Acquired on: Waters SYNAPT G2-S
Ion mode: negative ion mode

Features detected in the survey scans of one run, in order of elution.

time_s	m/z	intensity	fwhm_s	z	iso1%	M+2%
445	571.324	2.3e3	6	-	-	-
445	770.237	1.7e3	4	-	-	-
445	556.247	1.1e3	5	-	-	-
445	421.219	1.1e3	5	-	-	-
445	582.243	7.2e2	7	-	-	-
445	573.190	4.9e2	6	-	-	-
445	512.265	3.7e2	10	-	-	-
445	624.233	3.6e2	12	-	-	-
446	195.101	2.6e3	15	-	-	-
446	407.279	2.1e3	8	-	-	-
446	169.087	1.7e3	5	-	-	-
446	554.312	1.6e3	4	-	-	-
446	505.201	8.7e2	6	-	-	-
446	475.267	7.7e2	9	-	-	-
446	520.266	6.8e2	4	-	-	-
446	704.243	6.0e2	17	-	-	-
446	232.925	5.1e2	42	-	-	-
446	562.244	4.9e2	5	-	-	-
446	283.155	4.8e2	14	-	-	-
446	167.108	4.1e2	31	-	-	-
446	193.124	3.5e2	38	-	-	-
446	166.911	3.4e2	27	-	-	-
447	599.285	1.7e3	7	1	36	-
447	417.190	1.2e3	7	-	-	-
447	675.336	1.1e3	6	-	-	-
447	399.235	1.1e3	5	-	-	-
447	423.276	9.8e2	3	-	-	-
447	313.180	9.8e2	5	-	-	-
447	349.202	5.5e2	6	-	-	-
447	299.144	5.0e2	10	-	-	-
447	667.273	4.4e2	9	-	-	-
448	501.321	1.4e3	4	1	21	-
448	417.212	4.4e2	10	-	-	-
448	221.082	4.1e2	13	-	-	-
448	494.255	3.9e2	15	-	-	-
449	397.259	3.3e3	5	-	-	-
449	485.326	2.4e3	5	-	-	-
449	731.359	2.3e3	5	1	40	-
449	335.101	1.9e3	5	-	-	-
449	685.361	1.8e3	6	-	-	-
449	78.959	1.8e3	6	-	-	-
449	614.206	1.4e3	13	1	40	-
449	239.090	1.2e3	20	-	-	-
449	647.379	1.1e3	5	-	-	-
449	554.317	7.8e2	6	-	-	-
449	293.137	6.7e2	5	-	-	-
449	443.051	6.0e2	11	-	-	-
449	191.107	5.7e2	37	-	-	-
449	403.088	5.6e2	6	-	-	-
449	395.244	5.5e2	5	-	-	-
449	799.350	4.2e2	7	-	-	-
450	353.113	3.5e3	7	1	20	-
450	621.324	2.2e3	4	-	-	-
450	443.081	1.8e3	6	-	-	-
450	659.341	1.6e3	5	-	-	-
450	291.163	1.2e3	10	-	-	-
450	421.099	1.0e3	5	-	-	-
450	511.067	9.1e2	6	-	-	-
450	325.149	4.1e2	12	-	-	-
450	196.105	3.9e2	9	-	-	-
452	387.148	3.1e3	4	-	-	-
452	556.329	1.3e3	7	1	25	-
452	459.165	1.3e3	6	-	-	-
452	221.119	1.1e3	31	-	-	-
452	227.129	6.9e2	10	-	-	-
452	375.064	5.9e2	13	-	-	-
452	127.113	4.7e2	19	-	-	-
452	385.168	4.3e2	8	-	-	-
452	594.237	4.3e2	12	-	-	-
452	301.060	3.6e2	15	-	-	-
452	538.312	3.5e2	6	-	-	-
452	592.223	3.4e2	11	-	-	-
453	478.263	1.5e3	6	-	-	-
453	209.118	9.6e2	58	-	-	-
453	546.248	4.8e2	20	-	-	-
453	529.278	3.6e2	12	-	-	-
453	293.086	3.4e2	4	-	-	-
454	288.619	3.5e3	17	2	34	-
454	279.018	1.6e3	3	-	-	-
454	269.139	8.4e2	5	-	-	-
454	530.184	7.2e2	6	-	-	-
454	346.196	5.0e2	5	-	-	-
454	774.532	3.8e2	21	-	-	-
454	345.171	3.7e2	13	-	-	-
455	267.114	2.3e3	4	-	-	-
455	465.207	1.3e3	4	-	-	-
455	363.180	5.0e2	11	-	-	-
455	580.252	4.8e2	19	-	-	-
455	239.129	4.7e2	31	-	-	-
455	835.519	3.7e2	8	-	-	-
455	684.203	3.4e2	9	-	-	-
456	568.329	3.0e3	6	1	20	-
456	423.235	2.7e3	4	-	-	-
456	659.341	1.5e3	4	-	-	-
456	207.139	8.7e2	5	-	-	-
456	289.619	5.8e2	17	-	-	-
456	562.240	5.5e2	15	-	-	-
456	500.231	5.2e2	10	-	-	-
456	623.278	4.8e2	6	-	-	-
456	307.157	3.7e2	11	-	-	-
456	614.271	3.4e2	15	-	-	-
457	489.207	3.4e3	3	-	-	-
457	555.293	2.1e3	5	1	35	-
457	235.136	1.2e3	29	-	-	-
457	564.255	7.7e2	14	-	-	-
457	547.283	4.4e2	22	-	-	-
457	193.087	4.2e2	7	-	-	-
457	164.928	3.4e2	11	-	-	-
457	552.306	3.4e2	6	-	-	-
458	885.541	5.8e2	32	-	-	-
458	562.245	4.1e2	9	-	-	-
458	826.562	3.6e2	7	1	73	-
459	447.134	3.5e3	4	-	-	-
459	611.241	3.3e3	4	-	-	-
459	169.087	2.3e3	6	-	-	-
459	532.289	2.1e3	4	1	33	-
459	431.227	7.8e2	3	-	-	-
459	301.121	5.2e2	6	-	-	-
459	588.257	4.8e2	29	-	-	-
459	311.106	4.6e2	4	-	-	-
459	525.304	3.6e2	18	-	-	-
460	471.311	3.7e3	4	1	31	-
460	783.313	1.6e3	7	-	-	-
460	237.074	9.2e2	8	-	-	-
460	125.098	8.7e2	6	-	-	-
460	851.301	6.8e2	6	-	-	-
460	403.141	5.4e2	7	-	-	-
460	503.336	5.3e2	10	-	-	-
460	312.131	4.3e2	14	-	-	-
460	590.270	3.7e2	33	-	-	-
461	325.157	3.0e3	7	1	19	-
461	311.622	3.7e2	12	-	-	-
461	511.271	3.6e2	8	-	-	-
463	72.993	2.0e3	4	-	-	-
463	493.222	1.6e3	5	-	-	-
463	195.139	1.1e3	13	-	-	-
463	527.265	9.5e2	6	-	-	-
463	619.220	7.1e2	15	-	-	-
463	800.540	3.5e2	20	-	-	-
464	355.189	3.2e3	5	-	-	-
464	487.191	2.8e3	5	-	-	-
464	613.300	2.5e3	5	1	39	-
464	189.129	2.4e3	5	-	-	-
464	401.193	2.0e3	5	-	-	-
464	553.312	1.2e3	8	-	-	-
464	463.230	7.8e2	8	-	-	-
464	516.283	4.7e2	6	-	-	-
464	861.535	4.4e2	24	-	-	-
464	163.040	3.7e2	22	-	-	-
464	304.236	3.4e2	21	-	-	-
465	251.127	3.1e3	4	-	-	-
465	645.326	2.6e3	4	-	-	-
465	233.119	1.7e3	16	-	-	-
465	633.362	1.3e3	3	-	-	-
465	635.283	1.3e3	4	-	-	-
465	459.165	1.1e3	7	-	-	-
465	211.134	9.4e2	8	-	-	-
465	713.314	9.1e2	4	-	-	-
465	537.235	6.5e2	8	-	-	-
465	499.270	6.3e2	13	-	-	-
465	764.517	6.3e2	8	-	-	-
465	491.190	6.2e2	8	-	-	-
465	345.137	3.9e2	6	-	-	-
465	217.085	3.5e2	4	-	-	-
466	820.182	1.1e3	10	1	43	-
466	715.366	9.7e2	4	-	-	-
466	557.192	7.4e2	5	-	-	-
466	179.071	6.5e2	4	-	-	-
466	776.556	6.3e2	10	-	-	-
466	477.284	5.5e2	11	-	-	-
466	586.238	3.8e2	10	-	-	-
466	728.239	3.6e2	26	-	-	-
466	249.151	3.5e2	19	-	-	-
467	684.208	3.5e3	10	1	34	15
467	335.222	2.9e3	4	-	-	-
467	235.134	1.8e3	8	-	-	-
467	752.195	1.8e3	12	1	29	-
467	489.207	1.4e3	6	-	-	-
467	888.170	5.4e2	17	-	-	-
467	249.115	3.9e2	9	-	-	-
467	678.193	3.7e2	7	-	-	-
467	313.163	3.6e2	21	-	-	-
467	804.562	3.3e2	7	-	-	-
468	729.343	1.8e3	10	1	59	-
468	261.113	1.2e3	10	-	-	-
468	454.225	7.7e2	12	-	-	-
468	267.079	7.2e2	5	-	-	-
468	797.331	5.5e2	6	-	-	-
468	321.171	3.9e2	19	-	-	-
469	511.156	3.6e3	6	-	-	-
469	402.231	1.2e3	8	-	-	-
469	529.282	1.1e3	8	-	-	-
469	371.243	9.0e2	3	-	-	-
469	405.188	8.1e2	5	-	-	-
469	461.126	5.1e2	34	-	-	-
469	590.342	3.8e2	24	-	-	-
469	186.073	3.8e2	21	-	-	-
470	337.126	3.6e3	4	-	-	-
470	263.130	1.4e3	34	-	-	-
470	72.993	1.2e3	3	-	-	-
